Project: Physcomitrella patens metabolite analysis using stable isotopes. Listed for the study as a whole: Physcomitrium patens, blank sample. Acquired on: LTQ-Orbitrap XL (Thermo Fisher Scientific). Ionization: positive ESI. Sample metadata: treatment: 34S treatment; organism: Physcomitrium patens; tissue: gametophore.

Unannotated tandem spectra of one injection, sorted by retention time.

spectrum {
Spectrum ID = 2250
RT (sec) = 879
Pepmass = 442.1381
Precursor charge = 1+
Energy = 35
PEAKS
194.067  100
424.090  38
177.034  31
406.075  12
388.182  11
236.234  3
389.043  2
284.212  2
383.194  2
425.010  2
}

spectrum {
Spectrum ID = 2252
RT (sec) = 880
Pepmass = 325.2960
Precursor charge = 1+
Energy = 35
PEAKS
266.275  100
210.210  33
267.259  12
238.285  10
211.219  3
182.182  1
}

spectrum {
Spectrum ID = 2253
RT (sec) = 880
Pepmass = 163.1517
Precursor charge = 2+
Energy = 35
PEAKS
252.259  100
224.229  69
59.026  57
58.050  35
266.291  29
60.095  18
267.196  17
253.196  15
182.196  9
225.351  8
}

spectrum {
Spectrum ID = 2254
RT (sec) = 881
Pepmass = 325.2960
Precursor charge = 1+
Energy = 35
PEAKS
267.238  100
211.222  28
210.233  18
239.299  9
}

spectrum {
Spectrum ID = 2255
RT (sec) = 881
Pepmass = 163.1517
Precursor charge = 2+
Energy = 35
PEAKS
252.273  100
224.190  72
59.060  61
58.075  39
266.250  37
60.108  24
267.247  19
253.282  17
225.187  9
182.190  8
}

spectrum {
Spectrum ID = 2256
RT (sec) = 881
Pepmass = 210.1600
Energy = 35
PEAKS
121.063  100
192.051  71
193.174  67
194.094  52
70.075  38
164.097  33
167.152  27
168.923  23
113.139  22
210.157  9
}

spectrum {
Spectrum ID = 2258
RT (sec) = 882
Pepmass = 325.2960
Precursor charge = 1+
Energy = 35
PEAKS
266.251  100
210.206  33
267.263  13
239.302  1
}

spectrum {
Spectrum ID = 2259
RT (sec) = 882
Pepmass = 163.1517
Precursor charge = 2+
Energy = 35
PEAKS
252.203  100
224.228  72
59.086  55
58.039  40
266.200  30
267.228  20
60.071  20
253.337  11
107.059  10
182.264  8
}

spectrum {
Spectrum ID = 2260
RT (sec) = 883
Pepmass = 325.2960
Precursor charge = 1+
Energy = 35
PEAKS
267.256  100
211.239  21
266.249  21
210.247  15
}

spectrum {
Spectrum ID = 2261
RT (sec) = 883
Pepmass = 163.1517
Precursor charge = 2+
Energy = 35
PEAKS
252.222  100
224.194  70
59.045  53
58.088  38
266.229  30
267.230  22
60.138  22
253.193  14
225.337  9
107.024  8
}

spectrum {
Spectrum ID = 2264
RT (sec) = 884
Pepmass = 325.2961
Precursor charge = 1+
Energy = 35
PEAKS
266.209  100
210.215  36
267.244  16
211.270  4
194.162  2
}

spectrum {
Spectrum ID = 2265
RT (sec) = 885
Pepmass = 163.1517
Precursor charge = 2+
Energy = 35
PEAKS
252.228  100
224.228  66
59.054  60
266.227  36
58.038  33
60.050  18
107.137  16
267.150  16
253.369  13
225.335  7
}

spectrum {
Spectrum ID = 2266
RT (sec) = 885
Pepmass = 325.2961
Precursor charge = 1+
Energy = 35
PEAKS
267.234  100
211.242  24
266.239  22
210.180  15
238.301  2
}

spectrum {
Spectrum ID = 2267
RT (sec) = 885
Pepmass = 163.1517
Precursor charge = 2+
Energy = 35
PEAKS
252.231  100
224.214  75
59.037  62
58.043  41
266.273  36
60.064  22
267.222  21
107.041  19
253.248  17
225.299  11
}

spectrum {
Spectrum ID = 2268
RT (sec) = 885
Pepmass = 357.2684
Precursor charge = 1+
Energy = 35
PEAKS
298.226  100
228.205  50
269.129  2
339.062  1
}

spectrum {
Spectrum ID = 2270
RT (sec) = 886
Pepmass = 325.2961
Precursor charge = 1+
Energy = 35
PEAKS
266.196  100
210.209  34
267.264  15
238.290  10
282.923  2
182.223  2
}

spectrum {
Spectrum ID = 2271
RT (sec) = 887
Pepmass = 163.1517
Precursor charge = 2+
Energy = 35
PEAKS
252.259  100
224.263  75
59.068  55
266.308  37
107.120  36
58.065  32
60.085  24
267.247  14
253.353  11
89.140  10
}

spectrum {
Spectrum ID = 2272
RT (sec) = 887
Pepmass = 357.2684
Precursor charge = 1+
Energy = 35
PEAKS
298.183  100
228.165  49
270.229  10
269.192  1
241.280  1
}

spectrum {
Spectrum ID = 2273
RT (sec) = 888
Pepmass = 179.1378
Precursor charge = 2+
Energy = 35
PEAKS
286.223  100
72.058  38
155.226  31
170.683  27
270.263  10
287.274  10
298.202  6
161.063  6
149.627  5
138.029  5
}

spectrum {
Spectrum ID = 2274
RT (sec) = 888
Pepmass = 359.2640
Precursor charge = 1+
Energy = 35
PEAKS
300.211  100
230.128  54
272.312  9
341.015  2
}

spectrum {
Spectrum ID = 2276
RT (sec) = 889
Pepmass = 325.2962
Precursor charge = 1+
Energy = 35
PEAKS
266.204  100
210.167  35
267.236  15
238.289  9
211.242  4
282.939  3
194.231  1
278.997  1
283.942  1
}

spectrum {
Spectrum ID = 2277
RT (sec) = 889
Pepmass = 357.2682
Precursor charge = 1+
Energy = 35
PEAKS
298.257  100
228.169  48
270.274  10
269.253  1
339.076  1
}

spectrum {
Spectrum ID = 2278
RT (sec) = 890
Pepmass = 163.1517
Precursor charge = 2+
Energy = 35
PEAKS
252.277  100
224.221  71
59.059  55
107.038  50
266.230  42
58.034  34
60.157  23
89.048  18
267.245  18
135.087  16
}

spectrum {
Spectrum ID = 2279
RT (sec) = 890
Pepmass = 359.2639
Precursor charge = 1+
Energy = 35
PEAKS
300.230  100
230.130  53
341.128  2
}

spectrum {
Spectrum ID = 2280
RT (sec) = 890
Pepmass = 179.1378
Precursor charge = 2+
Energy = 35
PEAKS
286.268  100
155.250  37
72.078  34
170.733  30
270.296  11
287.258  10
138.109  10
161.139  9
298.246  6
269.195  5
}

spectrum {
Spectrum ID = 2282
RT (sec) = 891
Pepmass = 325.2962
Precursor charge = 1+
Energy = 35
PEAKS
266.235  100
210.213  32
267.223  15
238.268  9
282.910  6
279.030  2
283.983  2
305.997  2
182.197  1
}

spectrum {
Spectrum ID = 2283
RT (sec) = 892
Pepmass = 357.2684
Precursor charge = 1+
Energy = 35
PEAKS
298.156  100
228.117  51
270.259  10
338.995  1
241.225  1
269.180  1
250.243  1
}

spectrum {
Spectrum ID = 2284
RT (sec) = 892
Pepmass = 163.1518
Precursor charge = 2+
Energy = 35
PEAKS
252.252  100
107.077  74
224.261  60
59.073  45
58.204  35
266.277  29
89.055  25
60.126  18
267.273  15
135.044  13
}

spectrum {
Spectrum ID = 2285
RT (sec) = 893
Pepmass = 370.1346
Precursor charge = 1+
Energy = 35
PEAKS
353.072  100
352.389  39
335.143  31
334.415  10
231.117  4
316.955  4
328.991  2
316.147  1
325.108  1
}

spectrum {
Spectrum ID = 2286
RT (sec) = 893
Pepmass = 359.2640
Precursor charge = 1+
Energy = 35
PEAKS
300.225  100
230.149  57
272.262  11
}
